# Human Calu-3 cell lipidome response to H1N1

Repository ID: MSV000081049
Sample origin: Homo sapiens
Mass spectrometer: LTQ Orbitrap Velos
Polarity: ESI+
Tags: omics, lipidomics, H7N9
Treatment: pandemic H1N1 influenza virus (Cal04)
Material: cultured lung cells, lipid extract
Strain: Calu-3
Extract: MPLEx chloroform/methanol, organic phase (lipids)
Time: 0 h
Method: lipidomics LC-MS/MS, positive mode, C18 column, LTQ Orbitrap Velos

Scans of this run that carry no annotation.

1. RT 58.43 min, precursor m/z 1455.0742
| m/z | rel. int. |
|---|---|
| 720.7238 | 999 |
| 721.7609 | 567 |
| 728.5963 | 572 |
| 733.7614 | 196 |
| 735.7504 | 737 |
| 752.9360 | 181 |
| 878.2808 | 196 |
| 975.7123 | 197 |
| 976.8036 | 237 |
| 1396.3337 | 202 |

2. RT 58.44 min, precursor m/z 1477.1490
| m/z | rel. int. |
|---|---|
| 721.8336 | 154 |
| 730.6589 | 443 |
| 732.6903 | 479 |
| 733.7914 | 155 |
| 744.5358 | 383 |
| 745.7275 | 188 |
| 746.6757 | 999 |
| 747.7390 | 269 |
| 756.7017 | 177 |
| 758.6375 | 274 |

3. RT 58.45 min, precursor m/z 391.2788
| m/z | rel. int. |
|---|---|
| 256.1461 | 26 |
| 293.3077 | 158 |
| 294.2950 | 999 |
| 333.2703 | 30 |

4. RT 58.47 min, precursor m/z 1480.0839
| m/z | rel. int. |
|---|---|
| 720.6332 | 999 |
| 721.6388 | 385 |
| 734.6305 | 494 |
| 735.6932 | 168 |
| 746.6750 | 391 |
| 747.6699 | 411 |
| 748.7239 | 166 |
| 760.6295 | 713 |
| 761.7020 | 332 |
| 774.6528 | 133 |

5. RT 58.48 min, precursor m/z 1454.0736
| m/z | rel. int. |
|---|---|
| 707.7175 | 275 |
| 720.7591 | 999 |
| 721.6744 | 304 |
| 722.7761 | 187 |
| 734.6777 | 270 |
| 746.6415 | 204 |
| 747.8702 | 207 |
| 752.7306 | 450 |
| 916.7371 | 147 |
| 1394.9583 | 179 |

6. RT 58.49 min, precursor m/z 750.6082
| m/z | rel. int. |
|---|---|
| 95.0844 | 38 |
| 120.9646 | 143 |
| 121.0996 | 23 |
| 124.9983 | 66 |
| 164.0062 | 80 |
| 184.0708 | 999 |
| 185.0743 | 378 |
| 186.0750 | 351 |
| 187.0786 | 64 |
| 441.2310 | 24 |

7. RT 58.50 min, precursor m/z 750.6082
| m/z | rel. int. |
|---|---|
| 184.0998 | 368 |
| 185.1025 | 154 |
| 186.0063 | 141 |
| 364.3218 | 40 |
| 390.3201 | 45 |
| 412.2643 | 139 |
| 609.5496 | 80 |
| 627.6570 | 42 |
| 707.5483 | 999 |
| 708.5337 | 84 |

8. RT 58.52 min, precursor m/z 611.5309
| m/z | rel. int. |
|---|---|
| 93.0687 | 250 |
| 95.0844 | 390 |
| 97.0637 | 245 |
| 109.0998 | 285 |
| 121.0996 | 367 |
| 283.2597 | 266 |
| 284.2627 | 280 |
| 307.2953 | 999 |
| 356.0663 | 263 |
| 611.5256 | 550 |

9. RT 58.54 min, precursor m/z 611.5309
| m/z | rel. int. |
|---|---|
| 201.1205 | 67 |
| 267.1996 | 97 |
| 269.2427 | 148 |
| 285.2319 | 160 |
| 289.2990 | 79 |
| 305.3616 | 84 |
| 307.2729 | 999 |
| 519.4908 | 190 |
| 537.6229 | 133 |
| 593.6030 | 299 |

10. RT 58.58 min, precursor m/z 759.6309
| m/z | rel. int. |
|---|---|
| 184.0117 | 999 |
| 185.0153 | 37 |
| 459.3142 | 24 |
| 618.6713 | 200 |
| 635.5610 | 40 |
| 700.5205 | 57 |
| 741.7168 | 121 |

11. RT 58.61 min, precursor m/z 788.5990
| m/z | rel. int. |
|---|---|
| 184.0075 | 999 |
| 185.0806 | 132 |
| 484.3708 | 50 |
| 489.2976 | 81 |
| 503.1681 | 61 |
| 523.3640 | 41 |
| 647.7473 | 50 |
| 648.8857 | 48 |
| 729.6334 | 102 |
| 770.8961 | 126 |

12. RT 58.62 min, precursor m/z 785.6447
| m/z | rel. int. |
|---|---|
| 445.3964 | 260 |
| 459.3828 | 110 |
| 461.1697 | 54 |
| 488.2299 | 83 |
| 489.3777 | 277 |
| 644.6748 | 187 |
| 687.4819 | 50 |
| 725.5712 | 123 |
| 726.5165 | 999 |

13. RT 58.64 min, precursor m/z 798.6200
| m/z | rel. int. |
|---|---|
| 184.0058 | 999 |
| 185.0450 | 188 |
| 591.6374 | 115 |
| 675.6100 | 63 |
| 738.7588 | 89 |
| 739.6455 | 439 |
| 755.7219 | 356 |
| 780.7346 | 74 |
| 787.4967 | 64 |
| 794.4863 | 105 |

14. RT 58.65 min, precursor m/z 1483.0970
| m/z | rel. int. |
|---|---|
| 720.6957 | 999 |
| 721.7015 | 560 |
| 722.7048 | 308 |
| 735.7245 | 765 |
| 736.6940 | 528 |
| 747.7113 | 734 |
| 748.7109 | 402 |
| 761.8063 | 494 |
| 762.7384 | 551 |
| 1483.1125 | 358 |

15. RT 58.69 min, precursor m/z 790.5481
| m/z | rel. int. |
|---|---|
| 343.2255 | 579 |
| 430.4369 | 101 |
| 448.2680 | 120 |
| 504.4227 | 221 |
| 522.2397 | 158 |
| 536.4463 | 147 |
| 667.5005 | 153 |
| 684.7917 | 162 |
| 731.7518 | 482 |
| 747.5342 | 999 |

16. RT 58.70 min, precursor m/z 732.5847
| m/z | rel. int. |
|---|---|
| 269.2161 | 65 |
| 292.3326 | 49 |
| 294.3410 | 54 |
| 446.4314 | 26 |
| 463.4373 | 177 |
| 464.3593 | 265 |
| 609.6390 | 116 |
| 633.6553 | 166 |
| 634.5350 | 999 |
| 635.3947 | 49 |

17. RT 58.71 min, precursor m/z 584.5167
| m/z | rel. int. |
|---|---|
| 213.1210 | 184 |
| 264.2922 | 932 |
| 355.2574 | 310 |
| 464.2440 | 397 |
| 482.2271 | 162 |
| 503.0646 | 329 |
| 528.2363 | 999 |
| 567.3572 | 934 |
| 579.0800 | 121 |

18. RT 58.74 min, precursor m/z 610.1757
| m/z | rel. int. |
|---|---|
| 149.0429 | 153 |
| 221.0813 | 295 |
| 239.0917 | 112 |
| 281.0475 | 146 |
| 285.0061 | 262 |
| 299.0578 | 170 |
| 355.0654 | 999 |
| 400.9792 | 116 |
| 415.0316 | 97 |
| 418.9893 | 58 |

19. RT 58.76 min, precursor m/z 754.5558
| m/z | rel. int. |
|---|---|
| 119.0839 | 219 |
| 203.1761 | 212 |
| 294.3114 | 241 |
| 295.3147 | 253 |
| 361.2687 | 579 |
| 362.2718 | 999 |
| 363.2746 | 560 |
| 392.2868 | 258 |
| 393.2901 | 387 |
| 394.2924 | 214 |

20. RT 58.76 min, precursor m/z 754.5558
| m/z | rel. int. |
|---|---|
| 361.2951 | 160 |
| 362.2839 | 280 |
| 363.2396 | 111 |
| 392.3037 | 751 |
| 393.2958 | 999 |
| 394.2918 | 401 |
| 613.6160 | 94 |
| 695.5387 | 60 |
| 735.5918 | 243 |
| 736.5768 | 269 |

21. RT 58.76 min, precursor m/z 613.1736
| m/z | rel. int. |
|---|---|
| 149.0429 | 214 |
| 221.0811 | 276 |
| 222.0818 | 205 |
| 223.0774 | 128 |
| 287.0030 | 127 |
| 355.0651 | 439 |
| 356.0660 | 833 |
| 357.0631 | 932 |
| 358.0633 | 999 |
| 418.0287 | 143 |

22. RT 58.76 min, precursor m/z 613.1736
| m/z | rel. int. |
|---|---|
| 290.1697 | 799 |
| 291.2707 | 442 |
| 308.2589 | 810 |
| 309.3473 | 918 |
| 319.1931 | 505 |
| 357.0250 | 720 |
| 519.6840 | 428 |
| 521.0600 | 999 |
| 580.1093 | 402 |
| 591.5895 | 577 |

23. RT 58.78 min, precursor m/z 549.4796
| m/z | rel. int. |
|---|---|
| 95.0844 | 999 |
| 97.1000 | 377 |
| 109.0998 | 582 |
| 111.1154 | 160 |
| 121.0996 | 403 |
| 123.1152 | 311 |
| 135.1149 | 348 |
| 137.1306 | 165 |
| 149.1304 | 170 |
| 549.4800 | 217 |

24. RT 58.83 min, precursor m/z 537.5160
| m/z | rel. int. |
|---|---|
| 95.0845 | 616 |
| 97.1000 | 320 |
| 109.0998 | 409 |
| 123.1154 | 257 |
| 239.2332 | 318 |
| 281.2912 | 215 |
| 282.2751 | 999 |
| 297.2750 | 374 |
| 299.3017 | 303 |
| 537.5174 | 728 |

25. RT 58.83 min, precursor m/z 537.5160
| m/z | rel. int. |
|---|---|
| 113.1332 | 61 |
| 127.1715 | 219 |
| 141.1067 | 196 |
| 151.1732 | 65 |
| 155.1879 | 267 |
| 225.2690 | 258 |
| 239.2819 | 240 |
| 281.2285 | 999 |
| 297.3152 | 400 |
| 531.1160 | 56 |

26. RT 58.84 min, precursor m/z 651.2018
| m/z | rel. int. |
|---|---|
| 173.1361 | 316 |
| 188.9567 | 281 |
| 225.1844 | 125 |
| 264.2533 | 510 |
| 384.3148 | 222 |
| 606.9321 | 419 |
| 614.8584 | 999 |
| 632.7525 | 958 |
| 633.7172 | 680 |
| 649.1954 | 786 |

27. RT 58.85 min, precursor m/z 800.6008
| m/z | rel. int. |
|---|---|
| 184.0947 | 362 |
| 414.3955 | 75 |
| 507.2363 | 30 |
| 532.3651 | 26 |
| 637.6368 | 44 |
| 659.5889 | 85 |
| 677.6591 | 96 |
| 741.6636 | 74 |
| 757.5731 | 999 |
| 789.0016 | 37 |

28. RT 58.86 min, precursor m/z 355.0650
| m/z | rel. int. |
|---|---|
| 266.9709 | 999 |
| 285.0887 | 27 |

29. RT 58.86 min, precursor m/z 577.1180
| m/z | rel. int. |
|---|---|
| 95.0843 | 332 |
| 149.0427 | 775 |
| 221.0813 | 999 |
| 239.0911 | 335 |
| 264.2648 | 582 |
| 281.0471 | 422 |
| 285.0064 | 351 |
| 299.0574 | 403 |
| 355.0652 | 593 |
| 400.9784 | 478 |

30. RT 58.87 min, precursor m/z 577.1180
| m/z | rel. int. |
|---|---|
| 149.1055 | 285 |
| 165.1457 | 165 |
| 221.0871 | 300 |
| 237.1977 | 213 |
| 247.2718 | 414 |
| 264.2083 | 999 |
| 355.1689 | 257 |
| 415.0533 | 167 |
| 531.6082 | 182 |
| 558.7874 | 597 |

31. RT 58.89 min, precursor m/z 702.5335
| m/z | rel. int. |
|---|---|
| 339.3160 | 219 |
| 364.2328 | 999 |
| 390.3493 | 41 |
| 392.2493 | 85 |
| 684.5698 | 177 |

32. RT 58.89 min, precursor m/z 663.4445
| m/z | rel. int. |
|---|---|
| 439.1970 | 137 |
| 495.2587 | 999 |
| 551.3201 | 701 |
| 607.3816 | 181 |

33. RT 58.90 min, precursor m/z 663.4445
| m/z | rel. int. |
|---|---|
| 309.2343 | 37 |
| 551.3252 | 153 |
| 607.4088 | 999 |
| 663.4387 | 39 |

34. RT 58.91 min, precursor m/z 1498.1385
| m/z | rel. int. |
|---|---|
| 629.6826 | 320 |
| 720.7380 | 257 |
| 746.5837 | 999 |
| 748.6669 | 654 |
| 749.7342 | 583 |
| 750.6892 | 374 |
| 768.9034 | 267 |
| 770.6389 | 416 |
| 778.7314 | 269 |
| 796.7314 | 378 |

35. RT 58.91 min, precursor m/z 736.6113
| m/z | rel. int. |
|---|---|
| 97.0999 | 28 |
| 111.1156 | 24 |
| 124.9986 | 28 |
| 146.9798 | 154 |
| 184.0708 | 999 |
| 185.0744 | 234 |
| 186.0753 | 102 |
| 294.3117 | 98 |
| 295.3153 | 90 |
| 296.3194 | 29 |

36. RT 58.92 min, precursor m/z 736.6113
| m/z | rel. int. |
|---|---|
| 184.0903 | 75 |
| 294.3174 | 677 |
| 295.2695 | 825 |
| 449.3657 | 104 |
| 589.5857 | 388 |
| 590.6672 | 656 |
| 611.7262 | 230 |
| 612.6234 | 999 |
| 689.3998 | 112 |
| 694.4803 | 73 |

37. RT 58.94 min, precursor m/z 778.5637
| m/z | rel. int. |
|---|---|
| 91.0530 | 65 |
| 93.0687 | 67 |
| 95.0845 | 64 |
| 107.0842 | 58 |
| 119.0840 | 57 |
| 121.0994 | 46 |
| 133.0992 | 56 |
| 294.3112 | 113 |
| 387.2840 | 999 |
| 392.2870 | 209 |

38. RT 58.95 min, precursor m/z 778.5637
| m/z | rel. int. |
|---|---|
| 356.4029 | 22 |
| 387.2455 | 479 |
| 390.3763 | 64 |
| 392.3606 | 999 |
| 393.4501 | 30 |
| 418.4004 | 87 |
| 735.7568 | 25 |
| 760.6448 | 282 |

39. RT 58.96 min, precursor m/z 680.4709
| m/z | rel. int. |
|---|---|
| 295.1938 | 110 |
| 311.2940 | 46 |
| 438.0988 | 126 |
| 482.6671 | 220 |
| 512.6133 | 26 |
| 530.4586 | 215 |
| 635.6151 | 140 |
| 662.3776 | 329 |
| 680.4615 | 999 |

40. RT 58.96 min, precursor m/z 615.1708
| m/z | rel. int. |
|---|---|
| 149.0426 | 191 |
| 222.0817 | 195 |
| 223.0773 | 289 |
| 287.0027 | 291 |
| 288.0032 | 178 |
| 356.0654 | 266 |
| 357.0632 | 567 |
| 358.0630 | 999 |
| 359.0601 | 592 |
| 360.0609 | 484 |

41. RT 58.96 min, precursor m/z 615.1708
| m/z | rel. int. |
|---|---|
| 223.1100 | 50 |
| 355.1410 | 69 |
| 356.1105 | 255 |
| 357.0766 | 609 |
| 358.0880 | 999 |
| 359.0727 | 563 |
| 360.0749 | 523 |
| 582.1864 | 150 |
| 598.1231 | 93 |
| 615.1715 | 188 |

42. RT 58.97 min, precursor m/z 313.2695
| m/z | rel. int. |
|---|---|
| 95.0843 | 344 |
| 97.0999 | 105 |
| 103.0739 | 54 |
| 109.0997 | 216 |
| 111.1154 | 26 |
| 123.1151 | 94 |
| 137.1304 | 35 |
| 239.2334 | 52 |
| 257.2437 | 175 |
| 313.2692 | 999 |

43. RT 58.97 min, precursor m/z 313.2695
| m/z | rel. int. |
|---|---|
| 83.1000 | 82 |
| 137.1521 | 118 |
| 151.1115 | 99 |
| 165.0994 | 89 |
| 171.2042 | 31 |
| 221.2196 | 144 |
| 239.2594 | 754 |
| 257.2293 | 999 |
| 258.2580 | 24 |
| 269.1993 | 25 |

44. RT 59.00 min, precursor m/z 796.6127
| m/z | rel. int. |
|---|---|
| 184.0273 | 999 |
| 655.5896 | 172 |
| 736.5884 | 25 |
| 737.5837 | 143 |

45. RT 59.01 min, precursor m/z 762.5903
| m/z | rel. int. |
|---|---|
| 184.0558 | 999 |
| 184.9844 | 161 |
| 296.3640 | 127 |
| 450.2749 | 43 |
| 463.3276 | 73 |
| 524.3741 | 44 |
| 551.3301 | 94 |
| 638.8246 | 32 |
| 663.7571 | 125 |
| 752.3741 | 68 |

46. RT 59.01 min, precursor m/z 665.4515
| m/z | rel. int. |
|---|---|
| 439.1930 | 29 |
| 440.1999 | 82 |
| 441.2037 | 107 |
| 495.2591 | 122 |
| 496.2618 | 720 |
| 497.2648 | 999 |
| 552.3226 | 368 |
| 553.3261 | 836 |
| 608.3875 | 45 |
| 609.3879 | 262 |

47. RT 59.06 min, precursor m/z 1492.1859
| m/z | rel. int. |
|---|---|
| 720.6235 | 77 |
| 744.6729 | 40 |
| 745.6850 | 59 |
| 746.6583 | 999 |
| 747.5763 | 93 |
| 748.5337 | 23 |
| 760.6561 | 119 |
| 772.6809 | 103 |
| 929.7262 | 83 |
| 1433.2042 | 31 |

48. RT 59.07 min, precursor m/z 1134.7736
| m/z | rel. int. |
|---|---|
| 372.4056 | 64 |
| 390.0960 | 179 |
| 576.6878 | 117 |
| 607.6659 | 153 |
| 648.6265 | 130 |
| 838.6340 | 46 |
| 962.7739 | 101 |
| 1058.8721 | 207 |
| 1078.2866 | 189 |
| 1117.0330 | 999 |

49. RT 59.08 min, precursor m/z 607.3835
| m/z | rel. int. |
|---|---|
| 95.0844 | 59 |
| 97.0998 | 21 |
| 109.0997 | 38 |
| 121.0997 | 24 |
| 327.0737 | 52 |
| 383.1357 | 282 |
| 439.1970 | 845 |
| 495.2589 | 999 |
| 551.3212 | 34 |

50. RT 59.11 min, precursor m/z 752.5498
| m/z | rel. int. |
|---|---|
| 361.2659 | 265 |
| 364.2735 | 40 |
| 392.2890 | 999 |
| 611.5637 | 33 |
| 734.5844 | 147 |

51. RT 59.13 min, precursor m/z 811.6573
| m/z | rel. int. |
|---|---|
| 183.9988 | 106 |
| 489.1610 | 21 |
| 521.1962 | 24 |
| 628.6491 | 87 |
| 631.5833 | 28 |
| 632.8042 | 23 |
| 752.5824 | 999 |

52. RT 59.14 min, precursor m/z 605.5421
| m/z | rel. int. |
|---|---|
| 95.0844 | 133 |
| 97.1001 | 78 |
| 109.0999 | 101 |
| 111.1155 | 50 |
| 121.0996 | 53 |
| 123.1153 | 55 |
| 135.1151 | 54 |
| 265.2492 | 117 |
| 267.2648 | 54 |
| 605.5423 | 999 |

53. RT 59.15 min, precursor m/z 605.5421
| m/z | rel. int. |
|---|---|
| 135.0284 | 63 |
| 137.1492 | 50 |
| 247.1889 | 218 |
| 249.2078 | 75 |
| 265.1858 | 999 |
| 266.2035 | 150 |
| 267.1873 | 415 |
| 321.2502 | 193 |
| 531.5355 | 135 |
| 532.6140 | 51 |

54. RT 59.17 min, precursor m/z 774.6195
| m/z | rel. int. |
|---|---|
| 183.9988 | 999 |
| 185.0285 | 220 |
| 186.1149 | 87 |
| 633.7230 | 41 |
| 651.6228 | 39 |
| 731.5880 | 274 |

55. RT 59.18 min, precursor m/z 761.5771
| m/z | rel. int. |
|---|---|
| 183.9884 | 999 |
| 185.0843 | 264 |
| 294.2820 | 201 |
| 295.3434 | 148 |
| 462.2328 | 61 |
| 523.2483 | 52 |
| 615.7991 | 87 |
| 636.5974 | 67 |
| 637.6870 | 338 |
| 744.3452 | 98 |

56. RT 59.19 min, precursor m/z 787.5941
| m/z | rel. int. |
|---|---|
| 184.0633 | 999 |
| 185.0202 | 122 |
| 489.3606 | 21 |
| 503.1417 | 29 |
| 522.4889 | 73 |
| 523.3394 | 40 |
| 689.5272 | 20 |
| 728.7113 | 40 |
| 777.7722 | 54 |
| 785.1389 | 51 |

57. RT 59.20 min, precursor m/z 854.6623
| m/z | rel. int. |
|---|---|
| 183.9997 | 376 |
| 490.4137 | 228 |
| 671.5054 | 521 |
| 713.4847 | 292 |
| 767.6129 | 127 |
| 795.6952 | 999 |
| 810.8676 | 173 |
| 811.7488 | 185 |
| 836.7281 | 281 |
| 837.6857 | 621 |

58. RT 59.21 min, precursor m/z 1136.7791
| m/z | rel. int. |
|---|---|
| 498.3952 | 273 |
| 563.7019 | 193 |
| 776.9252 | 209 |
| 788.8326 | 169 |
| 831.5496 | 144 |
| 1005.3767 | 266 |
| 1025.7806 | 164 |
| 1083.4548 | 168 |
| 1118.8705 | 999 |
| 1120.0909 | 154 |

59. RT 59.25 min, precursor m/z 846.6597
| m/z | rel. int. |
|---|---|
| 184.0063 | 692 |
| 310.0607 | 93 |
| 464.3683 | 183 |
| 639.6702 | 135 |
| 663.7078 | 149 |
| 705.7428 | 507 |
| 787.0359 | 404 |
| 787.6963 | 999 |
| 803.8174 | 190 |
| 828.1694 | 132 |

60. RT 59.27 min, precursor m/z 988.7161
| m/z | rel. int. |
|---|---|
| 390.0079 | 282 |
| 425.0005 | 160 |
| 426.0672 | 999 |
| 539.5052 | 190 |
| 929.9026 | 167 |
| 932.7091 | 224 |
| 952.5297 | 279 |
| 956.7039 | 180 |
| 970.8270 | 197 |
| 971.7987 | 312 |

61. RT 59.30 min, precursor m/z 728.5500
| m/z | rel. int. |
|---|---|
| 95.0844 | 141 |
| 109.0998 | 96 |
| 273.2539 | 85 |
| 294.3116 | 82 |
| 337.2693 | 999 |
| 339.2846 | 809 |
| 364.2566 | 157 |
| 365.3003 | 630 |
| 390.2717 | 132 |
| 392.2873 | 186 |

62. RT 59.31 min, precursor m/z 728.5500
| m/z | rel. int. |
|---|---|
| 337.2829 | 202 |
| 339.2701 | 159 |
| 364.2612 | 786 |
| 365.3181 | 257 |
| 390.3506 | 761 |
| 392.3179 | 999 |
| 587.6235 | 45 |
| 710.6022 | 389 |

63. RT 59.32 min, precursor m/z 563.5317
| m/z | rel. int. |
|---|---|
| 95.0843 | 378 |
| 97.0999 | 999 |
| 107.0843 | 73 |
| 109.0997 | 289 |
| 111.1152 | 388 |
| 121.0997 | 164 |
| 123.1149 | 147 |
| 135.1148 | 152 |
| 149.1310 | 85 |
| 265.2480 | 72 |

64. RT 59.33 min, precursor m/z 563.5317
| m/z | rel. int. |
|---|---|
| 127.1440 | 272 |
| 135.1299 | 552 |
| 141.1134 | 432 |
| 165.1483 | 277 |
| 177.2097 | 401 |
| 225.2485 | 670 |
| 247.1853 | 350 |
| 289.3007 | 999 |
| 297.2894 | 633 |
| 559.2448 | 280 |

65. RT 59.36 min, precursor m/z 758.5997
| m/z | rel. int. |
|---|---|
| 183.9776 | 999 |
| 294.3074 | 55 |
| 296.3470 | 24 |
| 504.3798 | 31 |
| 613.5137 | 45 |
| 635.4348 | 273 |
| 660.8823 | 26 |
| 735.4105 | 21 |

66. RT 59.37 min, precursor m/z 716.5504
| m/z | rel. int. |
|---|---|
| 184.0706 | 276 |
| 265.2488 | 22 |
| 280.2961 | 31 |
| 313.2695 | 47 |
| 339.2846 | 999 |
| 353.3004 | 435 |
| 364.2563 | 74 |
| 367.3156 | 42 |
| 378.2715 | 180 |

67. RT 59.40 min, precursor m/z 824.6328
| m/z | rel. int. |
|---|---|
| 184.0158 | 999 |
| 185.0189 | 109 |
| 186.1864 | 49 |
| 274.1826 | 37 |
| 540.3110 | 43 |
| 763.0801 | 41 |
| 764.5195 | 53 |
| 765.6332 | 463 |
| 806.0371 | 73 |
| 815.3577 | 37 |

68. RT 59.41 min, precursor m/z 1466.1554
| m/z | rel. int. |
|---|---|
| 719.6879 | 80 |
| 720.6644 | 834 |
| 721.6041 | 68 |
| 734.7264 | 124 |
| 746.6449 | 999 |
| 747.6829 | 162 |
| 760.6384 | 164 |
| 903.7720 | 63 |
| 929.8315 | 81 |
| 1407.1676 | 60 |

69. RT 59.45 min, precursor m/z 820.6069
| m/z | rel. int. |
|---|---|
| 184.0849 | 891 |
| 488.4100 | 96 |
| 554.9973 | 44 |
| 669.1968 | 127 |
| 679.6398 | 50 |
| 697.5745 | 75 |
| 733.6490 | 56 |
| 761.7201 | 999 |
| 802.2421 | 44 |

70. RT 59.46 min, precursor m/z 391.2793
| m/z | rel. int. |
|---|---|
| 93.1111 | 150 |
| 149.0508 | 136 |
| 187.1994 | 50 |
| 279.2899 | 250 |
| 292.1380 | 60 |
| 293.3672 | 154 |
| 294.2998 | 999 |
| 335.1327 | 94 |
| 345.1430 | 71 |
| 373.3624 | 92 |

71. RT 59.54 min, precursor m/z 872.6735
| m/z | rel. int. |
|---|---|
| 184.0465 | 400 |
| 309.2422 | 293 |
| 464.4171 | 999 |
| 465.5160 | 208 |
| 490.4904 | 441 |
| 492.3962 | 237 |
| 731.7522 | 264 |
| 812.6379 | 312 |
| 813.7173 | 898 |
| 854.8427 | 414 |

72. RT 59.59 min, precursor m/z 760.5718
| m/z | rel. int. |
|---|---|
| 184.0605 | 999 |
| 311.1631 | 38 |
| 496.3480 | 47 |
| 505.5347 | 44 |
| 509.2982 | 74 |
| 522.6962 | 31 |
| 613.8232 | 50 |
| 635.5555 | 73 |
| 636.7115 | 237 |
| 760.5741 | 361 |

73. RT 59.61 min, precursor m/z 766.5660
| m/z | rel. int. |
|---|---|
| 481.2017 | 59 |
| 498.4645 | 49 |
| 499.2802 | 76 |
| 500.4961 | 69 |
| 501.2671 | 70 |
| 528.5856 | 64 |
| 583.7156 | 100 |
| 668.6539 | 123 |
| 707.5609 | 999 |
| 761.3040 | 64 |

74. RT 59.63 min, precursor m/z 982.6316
| m/z | rel. int. |
|---|---|
| 388.1366 | 371 |
| 700.5229 | 784 |
| 740.9259 | 368 |
| 788.8295 | 767 |
| 859.5911 | 999 |
| 893.8318 | 399 |
| 924.8900 | 409 |
| 964.7073 | 700 |
| 969.4634 | 407 |
| 973.1237 | 362 |

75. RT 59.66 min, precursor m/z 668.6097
| m/z | rel. int. |
|---|---|
| 283.2454 | 827 |
| 311.3021 | 999 |

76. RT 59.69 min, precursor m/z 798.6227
| m/z | rel. int. |
|---|---|
| 183.9776 | 999 |
| 185.0168 | 108 |
| 186.1107 | 34 |
| 591.5538 | 81 |
| 657.6500 | 25 |
| 739.5900 | 91 |
| 755.5801 | 37 |

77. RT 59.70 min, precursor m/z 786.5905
| m/z | rel. int. |
|---|---|
| 184.0348 | 999 |
| 308.3574 | 31 |
| 490.3021 | 73 |
| 503.2036 | 73 |
| 504.3301 | 41 |
| 627.5391 | 56 |
| 640.8279 | 32 |
| 662.9673 | 51 |
| 727.6545 | 116 |
| 765.2188 | 36 |

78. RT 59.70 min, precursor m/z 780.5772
| m/z | rel. int. |
|---|---|
| 95.0843 | 99 |
| 146.9797 | 999 |
| 184.0707 | 361 |
| 293.2796 | 156 |
| 387.2847 | 107 |
| 388.2874 | 218 |
| 389.2897 | 140 |
| 391.3155 | 146 |
| 575.5376 | 134 |
| 721.5038 | 478 |

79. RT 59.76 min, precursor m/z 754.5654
| m/z | rel. int. |
|---|---|
| 93.0687 | 47 |
| 95.0844 | 107 |
| 109.0998 | 61 |
| 121.0996 | 51 |
| 294.3117 | 82 |
| 363.2845 | 999 |
| 364.2562 | 73 |
| 365.3004 | 76 |
| 391.3154 | 418 |
| 392.2872 | 194 |

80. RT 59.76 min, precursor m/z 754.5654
| m/z | rel. int. |
|---|---|
| 363.3552 | 313 |
| 364.3180 | 376 |
| 365.3413 | 34 |
| 390.3621 | 104 |
| 391.4174 | 174 |
| 392.3403 | 999 |
| 393.2959 | 34 |
| 613.6600 | 206 |
| 736.6307 | 198 |

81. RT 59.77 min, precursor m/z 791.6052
| m/z | rel. int. |
|---|---|
| 124.9982 | 28 |
| 184.0707 | 999 |
| 185.0742 | 336 |
| 186.0750 | 238 |
| 187.0790 | 21 |

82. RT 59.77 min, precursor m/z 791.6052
| m/z | rel. int. |
|---|---|
| 184.0040 | 999 |
| 185.1034 | 419 |
| 186.1162 | 244 |
| 527.5645 | 105 |
| 592.3446 | 57 |
| 605.7552 | 76 |
| 606.7117 | 496 |
| 693.6565 | 85 |
| 732.9847 | 82 |
| 748.8831 | 56 |

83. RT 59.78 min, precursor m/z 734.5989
| m/z | rel. int. |
|---|---|
| 183.9751 | 999 |
| 184.8867 | 77 |
| 266.2855 | 36 |
| 294.2812 | 148 |
| 296.2708 | 36 |
| 589.6011 | 323 |
| 596.7772 | 44 |
| 610.7041 | 54 |
| 611.6479 | 267 |
| 636.5632 | 36 |

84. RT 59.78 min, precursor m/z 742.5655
| m/z | rel. int. |
|---|---|
| 95.0844 | 120 |
| 146.9798 | 333 |
| 184.0708 | 661 |
| 306.3117 | 119 |
| 339.2850 | 999 |
| 353.3007 | 677 |
| 390.2721 | 105 |
| 404.2869 | 162 |
| 537.5166 | 191 |
| 683.4890 | 196 |

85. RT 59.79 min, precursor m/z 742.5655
| m/z | rel. int. |
|---|---|
| 184.1139 | 22 |
| 404.3500 | 23 |
| 537.6194 | 20 |
| 559.5375 | 21 |
| 681.8228 | 38 |
| 682.7007 | 148 |
| 683.6509 | 999 |
| 724.6876 | 23 |

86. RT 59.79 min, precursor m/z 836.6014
| m/z | rel. int. |
|---|---|
| 146.9798 | 999 |
| 184.0708 | 269 |
| 265.2487 | 23 |
| 293.2795 | 30 |
| 467.2466 | 53 |
| 495.2779 | 23 |
| 631.5571 | 434 |
| 653.5383 | 812 |
| 777.5295 | 201 |
| 836.6010 | 73 |

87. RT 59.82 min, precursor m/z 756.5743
| m/z | rel. int. |
|---|---|
| 146.9796 | 283 |
| 184.0705 | 999 |
| 363.2848 | 195 |
| 364.2875 | 375 |
| 365.2903 | 227 |
| 392.3185 | 192 |
| 393.3207 | 149 |
| 551.5356 | 228 |
| 697.5052 | 786 |
| 756.5818 | 224 |

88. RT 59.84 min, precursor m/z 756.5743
| m/z | rel. int. |
|---|---|
| 363.1899 | 90 |
| 364.2848 | 230 |
| 365.3175 | 77 |
| 392.3276 | 357 |
| 393.3340 | 264 |
| 633.5891 | 181 |
| 696.6520 | 574 |
| 697.5326 | 999 |
| 737.7328 | 559 |
| 738.7351 | 97 |

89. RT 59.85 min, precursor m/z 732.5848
| m/z | rel. int. |
|---|---|
| 184.0298 | 999 |
| 239.1749 | 58 |
| 449.5145 | 81 |
| 464.2054 | 94 |
| 596.6865 | 65 |
| 688.6931 | 64 |
| 706.4893 | 39 |
| 707.1051 | 122 |
| 714.8074 | 283 |
| 715.6589 | 46 |

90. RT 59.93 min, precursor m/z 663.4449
| m/z | rel. int. |
|---|---|
| 439.1967 | 129 |
| 495.2588 | 999 |
| 551.3200 | 703 |
| 607.3816 | 187 |

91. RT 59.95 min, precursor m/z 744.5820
| m/z | rel. int. |
|---|---|
| 166.0457 | 26 |
| 184.1072 | 999 |
| 185.1422 | 29 |
| 478.4139 | 43 |
| 480.2370 | 37 |
| 504.4242 | 82 |
| 603.5707 | 165 |
| 684.5178 | 28 |
| 685.5637 | 35 |
| 686.7196 | 56 |

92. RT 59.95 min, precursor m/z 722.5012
| m/z | rel. int. |
|---|---|
| 184.1568 | 999 |
| 185.1623 | 192 |
| 391.3717 | 97 |
| 465.4731 | 393 |
| 466.6889 | 217 |
| 598.7037 | 136 |
| 599.5961 | 445 |
| 665.4131 | 221 |
| 679.7970 | 125 |
| 706.4001 | 146 |

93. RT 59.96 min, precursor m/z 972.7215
| m/z | rel. int. |
|---|---|
| 283.0586 | 30 |
| 628.5954 | 43 |
| 629.7041 | 90 |
| 630.6523 | 451 |
| 646.7552 | 42 |
| 647.6381 | 68 |
| 648.5914 | 210 |
| 809.9753 | 92 |
| 810.6699 | 145 |
| 954.7469 | 999 |

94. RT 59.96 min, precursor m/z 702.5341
| m/z | rel. int. |
|---|---|
| 95.0843 | 146 |
| 97.0999 | 90 |
| 109.0998 | 90 |
| 121.0994 | 122 |
| 135.1149 | 114 |
| 149.1304 | 61 |
| 265.2486 | 54 |
| 266.2803 | 257 |
| 339.2844 | 999 |
| 364.2559 | 144 |

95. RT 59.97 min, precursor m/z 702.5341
| m/z | rel. int. |
|---|---|
| 339.2647 | 264 |
| 364.2650 | 999 |
| 390.2772 | 23 |
| 392.3200 | 48 |
| 684.6219 | 132 |

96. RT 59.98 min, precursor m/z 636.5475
| m/z | rel. int. |
|---|---|
| 283.3187 | 164 |
| 309.3539 | 197 |
| 311.3842 | 59 |
| 337.2429 | 149 |
| 339.3291 | 484 |
| 580.2858 | 58 |
| 581.3184 | 176 |
| 601.5940 | 999 |
| 618.9309 | 277 |
| 619.6393 | 957 |

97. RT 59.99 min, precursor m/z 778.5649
| m/z | rel. int. |
|---|---|
| 91.0531 | 63 |
| 93.0688 | 58 |
| 95.0842 | 63 |
| 105.0683 | 59 |
| 119.0839 | 53 |
| 133.0992 | 59 |
| 184.0701 | 96 |
| 294.3113 | 197 |
| 387.2840 | 999 |
| 392.2870 | 245 |

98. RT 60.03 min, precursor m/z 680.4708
| m/z | rel. int. |
|---|---|
| 297.3004 | 272 |
| 311.3437 | 433 |
| 603.5626 | 198 |
| 619.5371 | 209 |
| 620.5148 | 476 |
| 622.6738 | 314 |
| 624.5621 | 287 |
| 662.6302 | 999 |
| 663.4938 | 758 |
| 672.1241 | 274 |

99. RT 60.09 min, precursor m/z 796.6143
| m/z | rel. int. |
|---|---|
| 184.0016 | 999 |
| 528.3627 | 39 |
| 655.6099 | 156 |
| 737.6041 | 238 |

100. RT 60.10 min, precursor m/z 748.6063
| m/z | rel. int. |
|---|---|
| 184.0178 | 999 |
| 185.0154 | 243 |
| 186.0280 | 88 |
| 563.6328 | 25 |
| 606.6467 | 35 |
| 607.6078 | 242 |

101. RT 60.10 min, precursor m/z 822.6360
| m/z | rel. int. |
|---|---|
| 184.0247 | 999 |
| 184.9071 | 40 |
| 510.5688 | 22 |
| 639.6462 | 48 |
| 681.6530 | 208 |
| 762.5787 | 37 |
| 763.6053 | 207 |
| 822.6450 | 113 |

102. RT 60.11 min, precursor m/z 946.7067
| m/z | rel. int. |
|---|---|
| 494.5223 | 382 |
| 622.7131 | 328 |
| 657.0775 | 216 |
| 690.5984 | 323 |
| 763.8984 | 218 |
| 886.5111 | 993 |
| 887.5323 | 255 |
| 928.8256 | 999 |
| 929.8676 | 503 |
| 942.8617 | 344 |

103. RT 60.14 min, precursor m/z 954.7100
| m/z | rel. int. |
|---|---|
| 252.2654 | 142 |
| 264.2650 | 999 |
| 282.2753 | 142 |
| 600.5997 | 24 |
| 612.5991 | 47 |
| 614.6147 | 75 |
| 630.6095 | 74 |

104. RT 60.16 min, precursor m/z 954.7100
| m/z | rel. int. |
|---|---|
| 264.2470 | 433 |
| 600.6793 | 66 |
| 612.6426 | 999 |
| 614.6816 | 176 |
| 630.6727 | 946 |
| 792.6970 | 83 |

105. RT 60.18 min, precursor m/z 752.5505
| m/z | rel. int. |
|---|---|
| 361.2875 | 295 |
| 364.2829 | 137 |
| 389.3255 | 54 |
| 392.3110 | 999 |
| 572.7324 | 26 |
| 627.5858 | 148 |
| 628.6196 | 130 |
| 708.6530 | 70 |
| 709.6082 | 65 |
| 734.5941 | 192 |

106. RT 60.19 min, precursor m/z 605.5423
| m/z | rel. int. |
|---|---|
| 95.0844 | 667 |
| 97.1000 | 360 |
| 109.0999 | 452 |
| 111.1155 | 192 |
| 121.0997 | 295 |
| 123.1154 | 235 |
| 135.1150 | 267 |
| 264.2650 | 361 |
| 265.2513 | 254 |
| 605.5422 | 999 |

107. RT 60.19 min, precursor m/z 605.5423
| m/z | rel. int. |
|---|---|
| 135.1151 | 83 |
| 247.2273 | 129 |
| 264.1768 | 230 |
| 265.2188 | 999 |
| 267.2426 | 221 |
| 282.2854 | 82 |
| 321.2995 | 150 |
| 341.3549 | 243 |
| 531.5853 | 178 |
| 587.6918 | 214 |

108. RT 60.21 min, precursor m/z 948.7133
| m/z | rel. int. |
|---|---|
| 605.7085 | 83 |
| 606.7123 | 118 |
| 624.7208 | 42 |
| 754.7347 | 28 |
| 810.8027 | 37 |
| 825.6008 | 82 |
| 888.6735 | 36 |
| 891.1487 | 33 |
| 930.7103 | 999 |
| 931.5620 | 27 |

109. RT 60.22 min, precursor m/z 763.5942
| m/z | rel. int. |
|---|---|
| 183.9710 | 999 |
| 185.0478 | 82 |
| 478.2980 | 101 |
| 481.9024 | 100 |
| 552.1655 | 68 |
| 553.1921 | 101 |
| 575.9060 | 70 |
| 617.7738 | 70 |
| 639.7638 | 77 |
| 677.6941 | 61 |

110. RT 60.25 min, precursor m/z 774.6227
| m/z | rel. int. |
|---|---|
| 183.9905 | 999 |
| 184.9920 | 238 |
| 185.9820 | 81 |
| 414.3997 | 21 |
| 633.5182 | 54 |
| 650.6011 | 22 |
| 651.5812 | 22 |
| 731.6115 | 211 |

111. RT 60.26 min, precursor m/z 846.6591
| m/z | rel. int. |
|---|---|
| 184.0493 | 132 |
| 464.4600 | 356 |
| 490.4692 | 260 |
| 705.6589 | 163 |
| 748.6169 | 304 |
| 786.5367 | 245 |
| 787.7637 | 999 |
| 803.6569 | 317 |
| 810.6279 | 121 |
| 828.9313 | 248 |

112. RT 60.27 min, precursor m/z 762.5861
| m/z | rel. int. |
|---|---|
| 183.9911 | 999 |
| 185.0405 | 149 |
| 292.2910 | 42 |
| 505.4071 | 60 |
| 506.4454 | 63 |
| 616.8292 | 48 |
| 637.6682 | 38 |
| 638.6023 | 202 |
| 735.7244 | 68 |
| 743.7129 | 37 |

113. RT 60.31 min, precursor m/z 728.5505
| m/z | rel. int. |
|---|---|
| 95.0844 | 55 |
| 109.0998 | 43 |
| 121.0996 | 41 |
| 135.1150 | 37 |
| 292.2956 | 59 |
| 337.2694 | 350 |
| 339.2847 | 999 |
| 365.3002 | 127 |
| 390.2717 | 172 |
| 392.2871 | 69 |

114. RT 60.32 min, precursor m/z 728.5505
| m/z | rel. int. |
|---|---|
| 337.2443 | 100 |
| 339.2719 | 238 |
| 364.2645 | 166 |
| 365.2947 | 70 |
| 390.2783 | 999 |
| 391.1030 | 21 |
| 392.2636 | 447 |
| 668.6357 | 30 |
| 669.5348 | 66 |
| 710.5831 | 276 |

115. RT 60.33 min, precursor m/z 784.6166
| m/z | rel. int. |
|---|---|
| 184.0341 | 415 |
| 488.4373 | 125 |
| 510.4632 | 45 |
| 520.3298 | 79 |
| 601.5961 | 54 |
| 622.8138 | 85 |
| 660.7048 | 39 |
| 725.5909 | 999 |
| 766.6272 | 61 |
| 768.1989 | 55 |

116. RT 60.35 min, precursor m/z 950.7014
| m/z | rel. int. |
|---|---|
| 768.6741 | 236 |
| 810.7010 | 355 |
| 827.6395 | 999 |
| 872.6310 | 136 |
| 890.6913 | 236 |
| 891.7657 | 220 |
| 915.5602 | 154 |
| 923.7645 | 184 |
| 932.6168 | 761 |
| 933.6984 | 503 |

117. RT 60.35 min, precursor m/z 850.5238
| m/z | rel. int. |
|---|---|
| 124.9986 | 27 |
| 184.0707 | 999 |
| 185.0743 | 116 |
| 186.0751 | 36 |
| 262.0468 | 39 |
| 667.4627 | 118 |

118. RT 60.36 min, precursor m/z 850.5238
| m/z | rel. int. |
|---|---|
| 184.1103 | 205 |
| 262.0755 | 54 |
| 538.8057 | 49 |
| 667.6216 | 999 |
| 709.7274 | 235 |
| 763.5135 | 124 |
| 768.6667 | 57 |
| 790.9105 | 82 |
| 791.6992 | 483 |
| 832.7716 | 71 |
